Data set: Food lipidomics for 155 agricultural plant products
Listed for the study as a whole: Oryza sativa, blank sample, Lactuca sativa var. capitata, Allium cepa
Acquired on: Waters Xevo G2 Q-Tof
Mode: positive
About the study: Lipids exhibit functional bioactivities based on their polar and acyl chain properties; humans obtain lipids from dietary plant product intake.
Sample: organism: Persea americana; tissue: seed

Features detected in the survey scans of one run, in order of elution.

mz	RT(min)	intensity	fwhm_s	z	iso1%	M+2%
828.707	7.40	1.7e3	6	-	-	-
920.311	7.40	1.1e3	5	-	-	-
900.774	7.40	4.3e2	2	-	-	-
829.678	7.40	4.0e2	4	-	-	-
966.766	7.41	8.0e2	4	-	-	-
828.730	7.41	7.8e2	3	-	-	-
936.778	7.41	7.3e2	4	-	-	-
741.680	7.41	3.4e2	4	-	-	-
922.311	7.42	1.3e3	5	-	-	-
1022.831	7.42	5.0e2	4	-	-	-
913.678	7.43	1.0e3	5	1	64	-
791.710	7.43	6.2e2	5	-	-	-
790.694	7.43	5.6e2	4	-	-	-
920.770	7.44	1.7e3	6	1	91	-
1008.827	7.44	1.5e3	5	1	65	-
962.789	7.44	1.1e3	4	1	81	-
818.728	7.44	7.5e2	4	-	-	-
392.282	7.44	4.7e2	4	-	-	-
778.714	7.44	4.2e2	5	-	-	-
760.594	7.44	4.2e2	3	-	-	-
450.356	7.44	3.6e2	7	-	-	-
906.756	7.45	1.5e3	5	-	-	-
840.710	7.45	8.6e2	10	-	-	-
171.151	7.45	5.9e2	10	-	-	-
338.341	7.45	5.8e2	7	-	-	-
948.784	7.45	5.7e2	5	-	-	-
427.378	7.45	5.5e2	16	-	-	-
1009.822	7.46	1.2e3	3	-	-	-
171.130	7.46	5.0e2	2	-	-	-
1023.842	7.46	5.0e2	4	1	58	-
858.748	7.46	4.4e2	6	-	-	-
760.563	7.46	4.2e2	3	-	-	-
129.104	7.46	3.7e2	5	-	-	-
963.768	7.47	9.0e2	5	-	-	-
910.752	7.47	4.9e2	6	-	-	-
917.791	7.47	3.8e2	10	-	-	-
916.820	7.47	3.5e2	4	-	-	-
859.679	7.48	7.7e2	3	-	-	-
279.160	7.48	4.7e2	11	-	-	-
897.762	7.50	1.8e3	4	-	-	-
970.804	7.50	7.6e2	3	1	88	-
875.666	7.50	4.5e2	6	-	-	-
409.381	7.50	3.8e2	5	-	-	-
921.776	7.51	1.5e3	8	-	-	-
898.778	7.51	6.2e2	5	-	-	-
169.130	7.51	6.0e2	8	-	-	-
688.492	7.51	5.9e2	6	-	-	-
958.811	7.51	4.8e2	6	-	-	-
537.432	7.51	3.9e2	6	-	-	-
860.682	7.52	7.3e2	6	-	-	-
848.699	7.52	3.9e2	4	-	-	-
128.107	7.52	3.3e2	12	-	-	-
885.701	7.54	7.0e2	5	-	-	-
767.692	7.54	4.4e2	5	-	-	-
918.751	7.55	6.3e2	6	-	-	-
972.828	7.55	5.5e2	5	-	-	-
167.034	7.55	4.8e2	6	-	-	-
817.719	7.55	4.3e2	5	-	-	-
886.728	7.55	3.5e2	7	-	-	-
847.675	7.55	1.1e3	4	1	37	-
908.769	7.55	6.7e2	7	-	-	-
958.831	7.55	5.9e2	5	-	-	-
301.214	7.55	3.8e2	22	-	-	-
758.563	7.55	3.3e2	6	-	-	-
338.349	7.55	3.3e2	5	-	-	-
786.600	7.55	3.3e2	4	-	-	-
170.131	7.56	1.0e3	7	-	-	-
997.822	7.56	3.6e2	2	-	-	-
845.705	7.57	4.9e2	8	-	-	-
916.757	7.57	4.2e2	4	-	-	-
171.145	7.58	5.8e2	6	-	-	-
613.550	7.58	5.0e2	3	1	46	-
536.435	7.59	1.1e3	4	-	-	-
630.577	7.59	9.6e2	5	1	48	-
939.795	7.59	8.4e2	3	-	-	-
906.773	7.59	5.1e2	8	-	-	-
756.697	7.59	4.8e2	4	-	-	-
427.374	7.59	4.1e2	15	-	-	-
948.770	7.60	1.1e3	3	1	49	-
630.591	7.60	1.1e3	6	-	-	-
998.825	7.60	7.1e2	3	1	89	-
766.687	7.60	6.8e2	6	-	-	-
957.785	7.60	4.4e2	4	-	-	-
874.714	7.61	1.3e3	7	-	-	-
924.781	7.61	1.2e3	4	1	46	-
889.668	7.61	1.1e3	7	-	-	-
885.777	7.61	6.4e2	5	-	-	-
392.289	7.61	4.0e2	12	-	-	-
156.140	7.61	3.7e2	2	-	-	-
911.754	7.62	1.2e3	5	-	-	-
939.785	7.62	1.0e3	6	-	-	-
114.089	7.62	4.4e2	4	-	-	-
942.805	7.62	4.3e2	6	-	-	-
142.125	7.62	3.4e2	3	-	-	-
984.829	7.63	1.9e3	6	-	-	-
893.759	7.63	9.1e2	11	-	-	-
906.749	7.63	8.4e2	4	1	63	-
111.094	7.63	3.6e2	6	-	-	-
169.134	7.64	8.6e2	33	-	-	-
924.764	7.64	6.8e2	10	-	-	-
